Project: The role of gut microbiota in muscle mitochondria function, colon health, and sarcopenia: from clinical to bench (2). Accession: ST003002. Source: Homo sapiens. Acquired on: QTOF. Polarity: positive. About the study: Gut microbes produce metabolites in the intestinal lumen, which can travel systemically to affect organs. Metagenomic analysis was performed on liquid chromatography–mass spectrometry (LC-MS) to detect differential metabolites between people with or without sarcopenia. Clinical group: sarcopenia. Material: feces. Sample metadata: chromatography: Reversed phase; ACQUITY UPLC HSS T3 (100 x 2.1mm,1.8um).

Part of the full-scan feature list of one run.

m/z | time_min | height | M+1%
619.402 | 10.16 | 1.2e4 | 23
570.421 | 10.18 | 2.0e4 | 21
575.376 | 10.18 | 5.7e3 | 23
501.354 | 10.21 | 3.8e3 | 29
461.362 | 10.22 | 2.3e3 | 47
618.427 | 10.23 | 7.0e3 | 37
443.352 | 10.23 | 6.2e3 | 28
419.279 | 10.28 | 2.6e3 | 30
185.115 | 10.29 | 2.0e3 | -
433.332 | 10.38 | 2.7e4 | 19
441.261 | 10.38 | 4.3e3 | 23
404.292 | 10.39 | 3.8e3 | 19
403.284 | 10.39 | 2.2e3 | -
618.427 | 10.45 | 8.5e3 | -
600.416 | 10.45 | 2.5e3 | 47
372.310 | 10.47 | 3.5e3 | 22
352.321 | 10.50 | 1.9e3 | 23
658.508 | 10.57 | 1.9e3 | 32
570.457 | 10.63 | 4.4e3 | -
614.483 | 10.64 | 3.0e3 | 29
618.428 | 10.65 | 1.2e4 | 42
487.360 | 10.68 | 2.0e3 | 28
526.431 | 10.70 | 6.3e3 | -
538.387 | 10.72 | 8.0e3 | 23
482.405 | 10.72 | 6.0e3 | 21
438.379 | 10.75 | 4.8e3 | 21
443.335 | 10.77 | 2.6e3 | -
394.353 | 10.77 | 2.4e3 | 27
367.284 | 10.77 | 2.0e3 | 24
417.300 | 10.81 | 4.0e3 | 31
411.358 | 10.82 | 5.7e3 | 22
433.339 | 10.82 | 1.9e3 | 28
409.342 | 10.84 | 7.2e3 | 21
600.418 | 10.88 | 9.1e4 | 27
599.409 | 10.88 | 2.0e4 | -
435.289 | 10.89 | 2.0e3 | 32
386.327 | 10.97 | 7.1e3 | 18
600.418 | 11.03 | 6.2e4 | 27
599.409 | 11.03 | 1.1e4 | -
282.279 | 11.04 | 5.0e3 | 17
409.342 | 11.07 | 4.1e3 | 21
567.296 | 11.07 | 1.3e4 | 32
730.529 | 11.13 | 2.1e3 | 28
686.504 | 11.15 | 2.7e3 | 29
540.447 | 11.16 | 2.3e3 | -
642.478 | 11.17 | 1.9e3 | 28
496.420 | 11.19 | 2.3e3 | 32
536.277 | 11.23 | 4.4e3 | 56
600.417 | 11.27 | 1.6e4 | -
599.409 | 11.27 | 4.3e3 | -
452.394 | 11.30 | 2.0e3 | 32
447.347 | 11.34 | 2.5e3 | 28
425.378 | 11.36 | 2.2e3 | 28
593.275 | 11.41 | 2.5e3 | 31
427.358 | 11.54 | 5.2e4 | 23
445.368 | 11.54 | 1.1e4 | 25
165.091 | 11.54 | 2.0e3 | -
485.360 | 11.55 | 2.1e4 | 23
338.342 | 11.57 | 4.5e3 | 22
445.367 | 11.66 | 6.2e3 | 24
485.360 | 11.69 | 7.0e3 | 24
417.336 | 11.75 | 2.0e3 | 42
459.347 | 11.78 | 2.8e3 | 31
535.270 | 12.01 | 4.3e3 | 31
227.126 | 12.06 | 3.5e3 | 12
268.999 | 12.10 | 2.2e4 | -
104.993 | 12.10 | 1.3e4 | -
104.108 | 12.10 | 7.7e3 | -
186.996 | 12.10 | 6.9e3 | -
433.005 | 12.10 | 4.8e3 | -
351.001 | 12.10 | 4.7e3 | -
284.972 | 12.10 | 5.9e3 | -
265.112 | 12.11 | 5.2e3 | -
122.072 | 12.11 | 2.7e3 | -
344.984 | 12.12 | 3.4e3 | -
262.981 | 12.13 | 4.9e3 | -
180.978 | 12.14 | 5.3e3 | -
124.024 | 12.14 | 4.0e3 | -
420.970 | 12.14 | 2.8e3 | -
322.990 | 12.14 | 2.6e3 | -
338.968 | 12.15 | 1.1e4 | 7
240.987 | 12.15 | 5.5e3 | 14
398.976 | 12.15 | 1.9e3 | 25
496.956 | 12.15 | 4.0e3 | 12
140.002 | 12.16 | 1.1e4 | 3
297.991 | 12.16 | 2.3e3 | -
260.957 | 12.16 | 1.8e3 | -
256.965 | 12.17 | 6.4e4 | 4
98.976 | 12.17 | 4.5e4 | 2
414.954 | 12.17 | 1.7e4 | 8
572.942 | 12.17 | 6.6e3 | 12
157.018 | 12.17 | 3.6e3 | -
274.937 | 12.17 | 3.3e3 | -
157.974 | 12.18 | 4.2e3 | -
185.115 | 12.39 | 3.2e3 | -
256.964 | 12.48 | 2.0e3 | -
103.956 | 13.10 | 6.0e3 | 5
105.954 | 13.13 | 2.5e3 | -
